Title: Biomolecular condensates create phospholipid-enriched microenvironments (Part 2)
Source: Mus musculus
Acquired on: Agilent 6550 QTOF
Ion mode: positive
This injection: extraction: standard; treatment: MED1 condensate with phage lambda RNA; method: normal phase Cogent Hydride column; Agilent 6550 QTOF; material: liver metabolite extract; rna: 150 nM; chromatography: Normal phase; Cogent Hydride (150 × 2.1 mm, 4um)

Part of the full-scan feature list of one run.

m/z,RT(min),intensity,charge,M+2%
906.2,3.75,2.7e4,-,-
129.1,3.79,3.0e4,-,-
177.1,4.08,3.2e4,-,-
264.1,4.13,2.9e4,-,-
213.2,4.44,2.5e4,-,-
213.2,4.51,2.5e4,-,-
284.1,4.54,3.6e4,-,-
299.2,4.56,2.5e4,-,-
638.1,4.59,3.9e4,-,-
313.3,4.69,2.5e4,-,-
327.3,4.69,2.3e4,-,-
342.0,4.71,2.7e4,-,-
208.1,4.72,3.6e4,-,-
227.2,4.74,3.6e4,-,-
61.0,4.74,3.5e4,-,-
353.2,4.75,3.0e4,-,-
370.3,4.75,1.9e4,-,-
283.3,4.77,2.8e4,-,-
194.1,4.77,2.5e4,-,-
255.2,4.79,3.3e4,-,-
313.3,4.79,2.9e4,-,-
271.2,4.79,2.5e4,-,-
243.2,4.79,2.2e4,-,-
195.1,4.79,2.1e4,-,-
121.1,4.80,2.5e4,-,-
297.2,4.82,2.9e4,-,-
269.2,4.84,3.2e4,-,-
285.2,4.84,2.8e4,-,-
327.3,4.84,2.3e4,-,-
311.3,4.84,2.1e4,-,-
299.3,4.89,3.0e4,-,-
283.2,4.89,2.6e4,-,-
654.3,4.89,2.2e4,-,-
327.3,4.89,2.2e4,-,-
297.3,4.92,2.8e4,-,-
241.2,4.94,3.4e4,-,-
213.2,4.94,3.2e4,-,-
285.2,4.94,2.6e4,-,-
257.2,4.94,2.4e4,-,-
341.3,4.94,2.1e4,-,-
271.2,4.95,2.6e4,-,-
327.3,4.95,2.4e4,-,-
333.1,4.97,2.9e4,-,-
152.1,5.00,2.8e4,-,-
313.3,5.05,2.8e4,-,-
925.2,5.20,2.5e4,-,-
327.2,5.30,2.8e4,-,-
333.1,5.47,2.7e4,-,-
638.1,5.47,2.5e4,-,-
901.2,5.48,3.1e4,-,-
332.1,5.53,3.8e4,-,-
867.2,5.62,2.6e4,-,-
265.1,5.67,3.2e4,-,-
744.6,5.73,3.0e4,-,-
716.5,5.78,3.0e4,-,-
718.5,5.83,2.8e4,-,-
766.5,6.31,2.9e4,-,-
690.5,6.59,3.9e4,-,-
961.2,6.66,3.6e4,-,-
139.1,7.07,3.8e4,-,-
285.1,7.14,2.9e4,-,-
59.1,7.14,2.7e4,-,-
580.2,7.48,3.5e4,-,-
59.1,7.67,3.0e4,-,-
201.1,7.95,2.5e4,-,-
188.1,8.01,3.5e4,-,-
454.3,8.06,3.5e4,-,-
901.2,8.15,2.8e4,-,-
859.2,8.18,3.2e4,-,-
901.2,8.28,3.1e4,-,-
921.2,8.29,2.4e4,-,-
136.1,8.33,2.6e4,-,-
188.1,8.38,2.2e4,-,-
372.1,8.46,3.0e4,-,-
144.1,8.49,2.4e4,-,-
350.1,8.51,3.6e4,-,-
276.1,8.56,2.8e4,-,-
546.3,8.61,2.6e4,-,-
360.2,8.62,2.5e4,-,-
399.4,8.64,3.3e4,-,-
173.1,8.66,2.4e4,-,-
854.6,8.71,2.9e4,-,-
241.2,8.71,2.1e4,-,-
360.2,8.81,2.0e4,-,-
402.3,8.81,2.0e4,-,-
388.3,8.81,2.0e4,-,-
382.1,8.81,1.9e4,-,-
192.1,8.82,3.1e4,-,-
546.3,8.82,2.5e4,-,-
374.3,8.82,2.1e4,-,-
416.3,8.82,1.8e4,-,-
255.2,8.82,1.7e4,-,-
908.5,8.84,2.1e4,-,-
391.3,8.84,1.7e4,-,-
828.6,8.84,1.6e4,-,-
820.6,8.87,1.9e4,-,-
313.3,8.87,1.3e4,-,-
297.2,8.89,1.5e4,-,-
696.4,8.91,2.7e4,-,-
882.5,8.91,2.5e4,1,-
297.3,8.91,1.2e4,-,-
796.6,8.92,2.3e4,-,-
283.3,8.92,1.1e4,-,-
124.1,8.94,1.5e4,-,-
792.6,8.94,1.3e4,-,-
255.2,8.96,1.6e4,-,-
794.6,8.97,1.6e4,-,-
813.6,8.99,3.7e4,-,-
358.2,8.99,2.3e4,-,-
174.1,8.99,1.5e4,-,-
269.2,9.01,1.8e4,-,-
241.2,9.02,2.0e4,-,-
213.2,9.02,1.8e4,-,-
306.1,9.04,3.6e4,-,-
206.1,9.04,2.6e4,-,-
754.5,9.06,2.9e4,1,-
285.2,9.06,1.5e4,-,-
380.1,9.07,3.3e4,-,-
770.6,9.09,1.8e4,-,-
772.6,9.11,3.1e4,1,-
356.1,9.11,2.9e4,-,-
146.0,9.11,1.4e4,-,-
255.2,9.12,2.0e4,-,-
744.6,9.17,2.7e4,-,-
746.6,9.17,2.0e4,-,-
631.1,9.17,1.9e4,-,-
241.2,9.19,2.2e4,-,-
173.1,9.20,2.3e4,-,-
227.2,9.20,2.0e4,-,-
148.1,9.22,3.3e4,-,-
217.1,9.22,1.4e4,-,-
813.6,9.24,1.7e4,-,-
271.2,9.24,1.6e4,-,-
285.2,9.25,1.9e4,-,-
740.5,9.27,2.4e4,-,-
364.1,9.27,2.0e4,-,-
342.0,9.27,1.6e4,-,-
391.3,9.29,3.1e4,-,-
374.3,9.29,2.9e4,-,-
388.3,9.29,2.8e4,-,-
402.2,9.29,2.6e4,-,-
402.3,9.29,2.5e4,-,-
416.3,9.29,2.4e4,-,-
416.3,9.29,2.3e4,-,-
430.4,9.29,2.3e4,-,-
430.3,9.29,2.1e4,-,-
388.3,9.29,2.1e4,-,-
386.3,9.29,2.0e4,-,-
332.2,9.29,2.0e4,-,-
372.3,9.29,2.0e4,-,-
444.3,9.29,1.9e4,-,-
390.2,9.29,1.9e4,-,-
196.1,9.29,1.9e4,-,-
386.3,9.29,1.9e4,-,-
374.3,9.29,1.9e4,-,-
330.2,9.29,1.8e4,-,-
706.5,9.29,1.6e4,-,-
432.3,9.29,1.6e4,-,-
372.3,9.29,1.6e4,-,-
488.4,9.29,1.6e4,-,-
446.3,9.29,1.5e4,-,-
316.2,9.29,1.5e4,-,-
360.3,9.29,1.5e4,-,-
346.2,9.30,3.0e4,-,-
532.3,9.30,2.9e4,-,-
376.2,9.30,2.8e4,-,-
754.4,9.30,2.5e4,-,-
402.3,9.30,2.3e4,-,-
344.2,9.30,2.0e4,-,-
404.3,9.30,2.0e4,-,-
444.4,9.30,2.0e4,-,-
145.1,9.30,1.9e4,-,-
400.3,9.30,1.9e4,-,-
414.3,9.30,1.8e4,-,-
470.3,9.30,1.7e4,-,-
188.1,9.30,1.7e4,-,-
418.3,9.30,1.7e4,-,-
458.3,9.30,1.6e4,-,-
418.3,9.30,1.6e4,-,-
360.2,9.32,3.2e4,-,-
174.1,9.32,2.5e4,-,-
647.1,9.32,2.3e4,-,-
414.4,9.32,1.6e4,-,-
358.1,9.34,2.0e4,-,-
378.1,9.35,2.7e4,-,-
271.2,9.35,1.7e4,-,-
227.2,9.37,2.0e4,-,-
285.2,9.39,2.0e4,-,-
703.0,9.39,1.9e4,-,-
190.1,9.40,3.7e4,-,-
283.3,9.40,1.6e4,-,-
213.2,9.44,2.4e4,-,-
701.0,9.44,2.0e4,-,-
643.1,9.44,2.0e4,-,-
299.3,9.47,2.1e4,-,-
283.3,9.49,1.7e4,-,-
241.2,9.50,3.0e4,-,-
297.3,9.50,1.7e4,-,-
654.3,9.50,1.6e4,-,-
297.2,9.50,1.6e4,-,-
255.2,9.52,2.7e4,-,-
227.2,9.52,2.7e4,-,-
446.3,9.52,2.3e4,-,-
313.3,9.52,2.3e4,-,-
299.3,9.52,2.2e4,-,-
268.1,9.52,1.8e4,-,-
269.2,9.54,2.8e4,-,-
213.2,9.54,2.4e4,-,-
285.2,9.54,2.4e4,-,-
283.3,9.54,1.9e4,-,-
327.3,9.54,1.7e4,-,-
415.2,9.54,1.6e4,-,-
257.2,9.54,1.5e4,-,-
176.1,9.55,3.2e4,-,-
251.0,9.55,2.7e4,-,-
122.1,9.55,2.5e4,-,-
121.1,9.55,2.4e4,-,-
262.1,9.55,1.9e4,-,-
306.1,9.55,1.9e4,-,-
210.1,9.55,1.7e4,-,-
61.0,9.57,1.9e4,-,-
366.1,9.59,3.5e4,-,-
74.1,9.62,3.9e4,-,-
146.1,9.70,3.2e4,-,-
656.1,9.75,2.8e4,-,-
317.1,9.87,2.6e4,-,-
89.1,9.90,2.8e4,-,-
59.1,9.92,3.4e4,-,-
641.1,9.93,3.0e4,-,-
106.0,10.00,3.1e4,-,-
640.1,10.02,2.4e4,-,-
131.1,10.16,3.8e4,-,-
689.1,10.16,2.9e4,-,-
176.1,10.16,2.3e4,-,-
332.2,10.16,1.7e4,-,-
252.1,10.18,2.8e4,-,-
262.2,10.21,2.6e4,-,-
306.1,10.21,2.5e4,-,-
583.1,10.26,2.7e4,-,-
351.2,10.26,2.7e4,-,-
173.1,10.30,3.5e4,-,-
161.1,10.43,2.7e4,-,-
385.1,10.49,3.6e4,-,-
173.1,10.51,3.2e4,-,-
131.1,10.54,3.4e4,-,-
249.1,10.56,3.8e4,-,-
321.1,10.56,2.9e4,-,-
129.1,10.56,2.6e4,-,-
174.1,10.56,2.4e4,-,-
351.2,10.58,2.9e4,-,-
498.3,10.58,2.9e4,-,-
162.1,10.59,3.7e4,-,-
222.1,10.61,3.6e4,-,-
450.4,10.63,3.0e4,-,-
494.3,10.89,3.4e4,-,-
565.1,11.12,3.6e4,-,-
130.2,11.14,2.9e4,-,-
496.3,11.16,3.8e4,-,-
153.1,11.19,3.6e4,-,-
316.2,11.21,2.8e4,-,-
222.1,11.27,3.5e4,-,-
191.1,11.29,3.7e4,-,-
145.1,11.37,3.6e4,-,-
159.1,11.37,3.3e4,-,-
321.1,11.42,2.5e4,-,-
60.0,11.42,2.0e4,-,-
302.2,11.45,2.2e4,-,-
224.1,11.49,2.5e4,-,-
239.2,11.50,3.5e4,-,-
254.2,11.52,2.5e4,-,-
252.2,11.54,1.6e4,-,-
196.1,11.55,3.3e4,-,-
672.2,11.55,2.3e4,-,-
307.6,11.57,2.0e4,-,-
224.2,11.57,1.8e4,-,-
387.1,11.59,2.0e4,-,-
260.2,11.60,3.8e4,-,-
153.1,11.60,1.8e4,-,-
210.2,11.62,2.6e4,-,-
720.1,11.62,1.6e4,-,-
428.0,11.64,3.1e4,-,-
508.2,11.64,2.3e4,-,-
192.2,11.65,2.4e4,-,-
235.2,11.72,2.1e4,-,-
257.9,11.77,2.2e4,-,-
681.2,11.77,2.1e4,-,-
357.2,11.77,1.9e4,-,-
433.2,11.77,1.8e4,-,-
739.2,11.79,2.4e4,-,-
350.2,11.79,2.0e4,-,-
155.2,11.82,1.9e4,-,-
259.1,11.85,1.6e4,-,-
614.4,11.85,1.4e4,-,-
274.2,11.85,1.4e4,-,-
329.2,11.85,1.1e4,-,-
150.1,11.88,3.2e4,-,-
249.2,11.88,1.4e4,-,-
343.3,11.88,1.2e4,-,-
124.1,11.88,1.1e4,-,-
355.3,11.90,1.1e4,-,-
309.0,11.92,3.8e4,-,-
168.1,11.92,3.4e4,-,-
905.1,11.92,1.3e4,-,-
247.1,11.93,1.7e4,-,-
399.3,11.93,1.0e4,-,-
413.3,11.93,1.0e4,-,-
371.3,11.95,1.2e4,-,-
115.1,11.97,3.7e4,-,-
695.4,11.97,2.5e4,-,-
624.1,12.00,1.2e4,-,-
921.2,12.02,3.1e4,-,-
473.3,12.02,2.2e4,-,-
317.1,12.03,1.9e4,-,-
385.3,12.03,1.3e4,-,-
216.2,12.05,2.8e4,-,-
636.4,12.07,1.8e4,-,-
609.1,12.08,1.3e4,-,-
915.2,12.10,2.9e4,-,-
165.1,12.20,1.7e4,-,-
658.4,12.27,1.8e4,-,-
304.2,12.31,2.1e4,-,-
901.2,12.41,2.6e4,-,-
366.2,12.43,2.1e4,-,-
176.1,12.48,2.5e4,-,-
148.1,12.55,2.0e4,-,-
102.1,12.56,3.7e4,-,-
222.1,12.56,1.9e4,-,-
159.1,12.58,3.4e4,-,-
235.1,12.58,2.3e4,-,-
785.2,12.58,1.9e4,-,-
124.1,12.68,1.5e4,-,-
915.2,12.93,1.9e4,-,-
901.2,13.11,2.8e4,-,-
489.1,13.46,3.6e4,-,-
329.1,13.59,2.6e4,-,-
100.1,13.95,2.7e4,-,-
276.2,13.97,3.3e4,-,-
262.2,14.12,2.8e4,-,-
233.1,14.32,3.1e4,-,-
372.1,14.71,2.5e4,-,-
174.1,16.15,3.9e4,-,-
129.1,16.40,2.3e4,-,-
119.1,16.48,2.9e4,-,-
347.0,17.74,3.7e4,-,-
629.2,18.91,2.1e4,-,-
368.1,19.06,1.5e4,-,-
922.0,19.11,1.1e4,-,-
331.1,19.16,3.5e4,-,-
695.4,19.16,1.1e4,-,-
343.1,19.21,1.1e4,-,-
651.1,19.25,1.7e4,-,-
359.0,19.26,2.4e4,-,-
105.0,19.31,3.1e4,-,-
64.0,19.31,2.7e4,-,-
187.1,19.43,1.3e4,-,-
393.1,19.59,9.7e3,-,-
318.1,19.63,1.9e4,-,-
236.1,19.96,1.1e4,-,-
922.0,20.20,1.4e4,-,-
222.1,20.44,1.5e4,-,-
249.1,20.49,1.4e4,-,-
371.1,20.82,1.9e4,-,-
222.1,21.00,1.5e4,-,-
296.1,21.07,2.6e4,-,-
321.1,21.26,3.7e4,-,-
129.1,21.88,1.3e4,-,-
317.1,21.94,2.8e4,-,-
310.1,22.17,1.0e4,-,-
249.1,22.29,1.8e4,-,-
296.1,22.41,1.5e4,-,-
60.1,22.60,8.4e3,-,-
198.2,22.72,6.3e3,-,-
317.1,22.74,1.1e4,-,-
143.1,22.74,6.1e3,-,-
321.1,22.75,2.7e4,-,-
279.0,22.79,8.4e3,-,-
161.1,22.84,6.1e3,-,-
143.1,22.85,6.9e3,-,-
121.1,22.88,9.1e3,-,-
538.9,22.92,5.0e3,-,-
173.1,22.93,8.2e3,-,-
310.1,22.93,8.2e3,-,-
622.9,22.93,6.1e3,-,-
279.0,22.95,1.1e4,-,-
261.0,22.98,6.3e3,-,-
225.1,23.00,9.1e3,-,-
275.0,23.00,8.8e3,-,-
618.9,23.00,6.0e3,-,-
255.0,23.02,6.4e3,-,-
360.0,23.02,5.7e3,-,-
177.1,23.03,3.5e4,-,-
417.0,23.05,7.3e3,-,-
392.0,23.07,1.2e4,-,-
249.1,23.08,2.3e4,-,-
514.9,23.08,1.3e4,-,-
462.0,23.08,7.2e3,-,-
518.9,23.10,1.2e4,-,-
539.9,23.10,8.0e3,-,-
383.3,23.12,1.2e4,-,-
616.9,23.13,1.1e4,-,-
